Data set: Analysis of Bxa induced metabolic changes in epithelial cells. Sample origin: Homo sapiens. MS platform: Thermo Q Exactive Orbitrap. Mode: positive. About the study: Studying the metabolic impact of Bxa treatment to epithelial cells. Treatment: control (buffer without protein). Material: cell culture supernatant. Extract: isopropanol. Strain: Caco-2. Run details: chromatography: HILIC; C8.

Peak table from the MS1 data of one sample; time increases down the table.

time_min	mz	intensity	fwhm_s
1.99	79.451	2.4e4	12
1.99	723.053	2.1e4	11
1.99	194.070	2.0e4	11
2.00	393.051	1.6e5	12
2.00	289.041	1.0e5	11
2.00	658.067	4.8e4	12
2.00	344.042	4.6e4	11
2.00	79.008	1.9e4	12
2.00	501.055	1.4e5	12
2.00	550.064	8.9e4	10
2.00	232.044	6.2e4	11
2.00	419.553	4.1e4	11
2.00	420.551	2.6e4	10
2.02	395.048	7.9e4	12
2.02	389.057	6.6e4	11
2.02	550.629	3.4e4	6
2.02	417.556	3.0e4	10
2.02	394.049	2.2e4	9
2.02	611.055	1.9e4	10
2.02	343.006	1.9e4	13
2.02	444.057	1.8e5	12
2.02	607.061	7.4e4	12
2.02	442.060	6.2e4	11
2.02	392.052	2.9e4	11
2.02	367.548	2.6e4	10
2.02	363.554	2.5e4	10
2.02	473.554	2.4e4	11
2.02	79.230	2.2e4	12
2.02	557.053	2.1e4	7
2.02	79.452	1.9e4	12
2.03	180.102	4.8e4	12
2.03	450.048	4.7e4	12
2.03	88.064	2.9e4	11
2.03	290.003	2.0e4	15
2.04	660.064	5.0e4	13
2.04	609.058	4.1e4	12
2.04	397.045	2.6e4	11
2.04	656.070	2.6e4	12
2.04	718.023	2.1e4	20
2.04	664.058	1.7e4	11
2.08	383.127	6.4e4	6
2.09	381.112	1.6e5	5
2.10	382.143	2.4e4	5
2.10	413.138	2.3e4	6
2.11	365.117	3.9e4	8
2.11	74.096	2.8e4	13
2.11	401.094	1.7e4	7
2.12	397.143	3.6e4	7
2.14	407.016	2.6e4	10
2.15	262.144	2.2e4	7
2.16	217.107	1.2e5	2
2.16	195.076	3.1e4	8
2.16	235.133	2.9e4	18
2.17	120.044	1.9e4	8
2.19	203.081	1.2e5	60
2.19	359.218	4.0e4	8
2.19	244.118	2.3e4	10
2.21	399.251	1.1e5	10
2.21	663.454	5.3e4	24
2.22	124.087	6.2e4	23
2.22	394.353	5.9e4	7
2.22	680.481	4.3e4	24
2.22	195.088	3.4e4	7
2.22	408.369	2.4e4	6
2.22	409.180	2.4e4	7
2.22	377.326	1.7e4	6
2.23	380.337	5.1e4	4
2.23	202.078	3.2e4	38
2.23	363.311	2.5e4	3
2.23	158.154	2.0e4	9
2.24	173.081	5.4e4	4
2.24	183.078	4.6e4	3
2.24	246.134	2.2e4	14
2.24	193.105	1.8e4	3
2.25	252.144	7.2e4	4
2.25	444.332	3.1e4	2
2.25	352.306	2.3e4	2
2.25	400.254	2.0e4	11
2.25	393.202	1.9e4	10
2.25	351.207	1.9e4	2
2.25	492.324	1.8e4	1
2.25	258.207	1.2e5	2
2.25	257.100	6.1e4	4
2.25	262.129	5.4e4	3
2.25	256.227	4.7e4	2
2.25	280.176	4.0e4	4
2.25	315.134	3.2e4	3
2.25	232.191	2.5e4	2
2.26	211.169	6.3e4	2
2.26	193.159	5.8e4	2
2.26	273.254	4.7e4	2
2.26	128.107	4.0e4	2
2.26	466.411	3.5e4	2
2.26	175.148	3.0e4	2
2.26	184.170	2.7e4	2
2.26	272.222	2.7e4	2
2.26	240.196	2.3e4	2
2.26	254.212	2.2e4	2
2.26	135.047	2.0e4	3
2.26	250.178	2.0e4	2
2.26	242.212	1.9e5	2
2.26	214.180	1.2e5	2
2.26	452.395	8.5e4	4
2.26	289.249	4.6e4	2
2.26	191.128	3.1e4	3
2.26	232.170	2.4e4	2
2.26	272.259	2.3e4	2
2.26	169.086	2.2e4	21
2.26	225.112	2.0e4	7
2.26	383.095	1.9e4	2
2.26	532.932	1.9e4	4
2.26	534.929	1.7e4	11
2.27	207.159	1.6e5	3
2.27	301.118	8.2e4	3
2.27	393.020	4.1e4	8
2.27	345.202	3.4e4	8
2.27	495.992	3.3e4	3
2.27	183.102	2.9e4	12
2.27	576.536	2.5e4	4
2.27	400.122	2.4e4	6
2.27	528.180	2.3e4	2
2.27	353.117	1.9e4	5
2.27	115.075	1.9e4	4
2.27	319.129	1.9e4	4
2.27	302.269	1.8e4	10
2.27	261.022	1.7e4	3
2.27	156.040	1.4e5	3
2.27	548.504	8.0e4	11
2.27	212.165	7.9e4	2
2.27	199.046	7.2e4	3
2.27	230.175	5.6e4	2
2.27	731.102	5.3e4	4
2.27	279.094	4.4e4	2
2.27	218.154	3.7e4	2
2.27	333.145	3.7e4	3
2.27	200.164	3.2e4	3
2.27	343.188	2.2e4	2
2.27	224.186	2.0e4	3
2.27	232.118	1.8e4	13
2.28	280.118	3.3e4	11
2.29	424.364	1.0e5	6
2.29	159.065	2.9e4	6
2.30	198.149	3.3e4	3
2.30	753.084	2.9e4	10
2.30	250.988	1.4e5	20
2.30	149.027	2.6e4	5
2.30	227.128	1.8e4	16
2.30	396.332	1.8e4	6
2.31	186.149	1.9e4	12
2.32	399.028	4.0e4	11
2.32	549.508	3.2e4	11
2.32	391.285	2.1e4	34
2.32	488.359	1.9e4	6
2.33	105.033	1.4e5	6
2.33	118.065	6.3e4	7
2.33	296.128	2.1e4	9
2.34	172.133	2.4e4	7
2.34	361.140	1.9e4	9
2.34	603.067	1.9e4	9
2.34	355.051	3.5e4	7
2.34	660.064	2.1e4	10
2.35	554.058	5.4e4	10
2.35	553.059	5.4e4	10
2.35	714.065	4.5e4	11
2.35	551.062	3.5e4	10
2.37	552.061	6.0e4	10
2.37	393.051	6.3e4	10
2.37	501.055	5.9e4	11
2.37	395.048	3.2e4	10
2.38	499.058	7.9e4	11
2.38	716.062	3.1e4	10
2.38	555.056	2.7e4	9
2.38	710.071	2.3e4	8
2.38	658.067	2.1e4	9
2.38	550.064	3.3e4	10
2.38	605.064	3.1e4	10
2.39	607.061	3.4e4	9
2.39	307.165	1.8e4	10
2.39	251.185	3.4e4	20
2.39	223.027	3.4e4	3
2.39	295.048	3.0e4	3
2.39	151.006	2.8e4	4
2.40	273.169	4.8e4	9
2.40	238.120	2.9e4	5
2.40	245.983	2.1e4	6
2.40	127.050	2.1e4	10
2.41	76.039	1.0e5	5
2.41	712.068	3.9e4	11
2.41	681.484	2.1e4	25
2.41	91.054	2.8e4	4
2.42	180.102	1.8e5	6
2.42	339.049	2.1e4	11
2.42	170.118	1.8e4	7
2.46	179.041	1.9e5	11
2.47	162.046	5.8e4	4
2.48	160.051	2.1e4	1
2.48	335.131	2.1e4	1
2.49	160.035	3.4e4	5
2.49	160.038	5.4e4	3
2.50	160.034	2.3e4	9
2.50	160.038	1.2e5	8
2.50	160.048	6.8e4	10
2.50	335.125	5.6e4	11
2.50	160.049	4.8e4	9
2.50	176.075	4.7e4	3
2.50	374.066	3.4e4	10
2.50	176.065	2.6e4	3
2.50	177.068	2.5e4	13
2.51	176.066	4.0e4	5
2.52	160.039	1.3e5	7
2.52	160.051	2.3e4	9
2.53	381.112	4.0e4	11
2.53	669.205	1.0e5	9
2.53	308.115	3.9e4	12
2.53	476.035	3.8e4	8
2.53	336.121	3.0e4	12
2.53	198.053	2.2e4	8
2.53	238.020	1.9e4	7
2.53	335.481	1.7e4	11
2.54	686.232	1.7e5	9
2.54	189.069	9.6e4	14
2.54	354.129	6.3e4	10
2.54	163.042	6.0e4	13
2.54	510.170	5.9e4	8
2.54	91.055	3.9e4	6
2.54	161.042	1.3e5	14
2.55	369.067	1.0e5	13
2.55	348.102	4.5e4	14
2.55	289.080	4.5e4	14
2.55	693.195	4.2e4	9
2.55	116.033	2.2e4	13
2.55	76.798	2.2e4	10
2.55	373.062	1.8e5	12
2.55	333.091	1.8e5	13
2.55	494.142	1.5e5	9
2.55	351.101	1.5e5	12
2.55	367.096	9.5e4	12
2.55	366.149	7.7e4	14
2.55	161.040	6.7e4	12
2.55	83.776	5.9e4	13
2.55	83.777	5.6e4	13
2.55	466.201	4.3e4	15
2.55	378.149	3.1e4	6
2.55	173.452	2.8e4	5
2.55	360.087	2.1e4	12
2.55	683.184	2.0e4	7
2.56	142.032	4.4e4	8
2.56	289.101	4.2e4	12
2.56	424.154	4.1e4	14
2.57	693.183	6.1e4	10
2.57	115.040	2.6e4	13
2.58	178.075	2.8e4	14
2.59	335.116	1.2e5	14
2.59	335.075	3.2e4	3
2.59	130.050	3.1e4	17
2.59	452.186	2.8e4	12
2.59	160.032	2.6e4	6
2.59	160.052	2.4e4	6
2.59	370.071	1.8e4	10
2.59	91.054	1.8e4	8
2.59	91.055	3.7e4	4
2.59	173.454	2.7e4	7
2.59	382.171	2.0e4	11
2.59	354.139	1.9e4	9
2.59	434.211	1.8e4	10
2.60	120.044	8.5e4	16
2.60	371.064	3.3e4	11
2.61	160.039	9.8e4	5
2.61	257.129	6.7e4	14
2.61	687.235	6.6e4	9
2.61	331.075	6.3e4	13
2.61	268.101	5.8e4	16
2.61	321.091	3.8e4	11
2.61	178.077	3.6e4	13
2.61	301.119	2.8e4	13
2.61	623.179	2.7e4	10
2.61	333.207	2.1e4	10
2.61	337.021	2.0e4	4
2.61	144.048	2.0e4	9
2.61	367.152	1.9e4	10
2.61	353.117	1.1e5	16
2.61	162.049	3.2e4	4
2.61	484.191	2.2e4	29
2.62	196.170	1.5e5	12
2.62	193.143	6.6e4	14
2.63	335.064	1.8e4	1
2.64	179.040	1.9e5	7
2.65	351.092	1.9e4	5
2.66	336.096	2.5e4	3
2.67	382.171	2.2e4	3
2.67	194.070	1.8e4	17
2.68	548.504	2.6e4	15
2.70	576.199	1.7e4	8
2.71	177.043	1.9e5	10
2.71	179.040	1.9e5	2
2.71	196.067	1.8e4	23
2.71	335.096	4.7e4	2
2.71	160.039	4.7e4	4
2.72	220.110	3.3e4	8
2.73	259.189	6.2e4	9
2.74	202.086	2.1e4	9
2.75	200.092	3.7e4	10
2.76	177.043	1.9e5	15
2.76	179.041	1.8e5	6
2.76	127.050	8.7e4	7
2.78	220.111	7.2e4	5
2.79	184.097	7.5e4	5
2.79	363.194	7.1e4	17
2.79	90.055	5.4e4	5
2.80	246.114	1.4e5	23
2.80	319.139	1.3e5	19
2.80	245.118	2.9e4	22
2.81	90.055	8.7e4	1
2.81	340.118	3.5e4	11
2.81	243.103	2.1e4	9
2.82	184.097	1.1e5	2
2.84	90.055	1.0e5	2
2.84	221.116	4.1e4	2
2.84	461.211	1.7e4	5
2.84	179.041	1.8e5	2
2.84	447.215	1.4e5	6
2.84	184.097	1.2e5	5
2.84	324.092	9.8e4	14
2.84	446.219	3.5e4	5
2.84	323.096	2.4e4	14
2.85	469.197	1.7e4	6
2.86	221.116	4.7e4	6
2.88	220.124	9.1e4	5
2.88	127.050	8.3e4	10
2.89	222.124	2.7e4	9
2.92	192.052	1.1e5	13
2.92	220.112	7.8e4	3
2.95	220.112	5.3e4	4
2.96	179.128	4.9e4	17
2.99	220.113	2.5e4	3
3.00	196.170	2.0e5	20
3.01	113.034	4.3e4	15
3.02	166.086	2.7e4	48
3.02	100.076	5.1e4	11
3.03	422.110	1.8e4	10
3.03	192.052	9.0e4	2
3.04	176.071	1.4e5	5
3.05	238.107	2.4e4	12
3.06	364.552	2.6e4	18
3.07	365.551	2.8e4	18
3.08	420.551	1.8e4	14
3.09	606.063	1.9e4	19
3.10	192.052	9.5e4	4
3.10	366.549	2.3e4	19
3.10	656.070	2.2e4	37
3.11	92.037	3.0e4	47
3.12	100.076	6.0e4	13
3.12	419.553	2.1e4	23
3.12	174.128	1.8e4	51
3.12	472.556	1.8e4	10
3.13	203.081	1.1e5	18
3.14	616.177	4.2e4	8
3.14	392.052	1.9e4	13
3.14	669.181	3.9e4	7
3.15	146.081	1.7e5	18
3.16	364.122	2.8e4	9
3.16	265.108	2.2e4	7
3.16	266.104	8.4e4	10
3.16	128.071	4.5e4	20
3.16	418.554	2.4e4	18
3.17	152.118	2.1e4	44
3.18	223.154	2.4e4	18
3.18	408.075	2.4e4	10
3.18	184.986	2.2e4	40
3.19	192.052	1.0e5	4
3.20	203.081	1.1e5	6
3.20	603.067	3.4e4	35
3.20	81.045	2.2e4	51
3.20	397.045	2.0e4	38
3.23	159.051	8.4e4	8
3.25	123.080	1.8e4	43
3.26	160.076	7.7e4	7
3.26	169.086	1.9e4	49
3.26	165.112	5.5e4	17
3.27	115.095	1.6e5	3
3.28	158.027	7.1e4	13
3.28	192.052	1.2e5	8
3.31	203.081	1.1e5	7
3.31	160.076	7.5e4	6
3.31	137.046	5.7e4	2
3.31	227.175	1.9e4	10
3.32	195.088	2.3e4	48
3.32	124.039	1.8e4	12
3.34	124.087	1.3e5	14
3.34	116.045	2.8e4	20
3.35	192.052	1.3e5	4
3.36	159.051	8.8e4	6
3.36	137.046	1.3e5	4
3.38	268.101	2.1e4	41
3.39	177.044	1.5e5	4
3.39	203.081	1.2e5	6
3.39	235.133	2.1e4	62
3.40	176.078	3.4e4	22
3.41	394.353	2.8e4	82
3.41	381.112	2.2e4	33
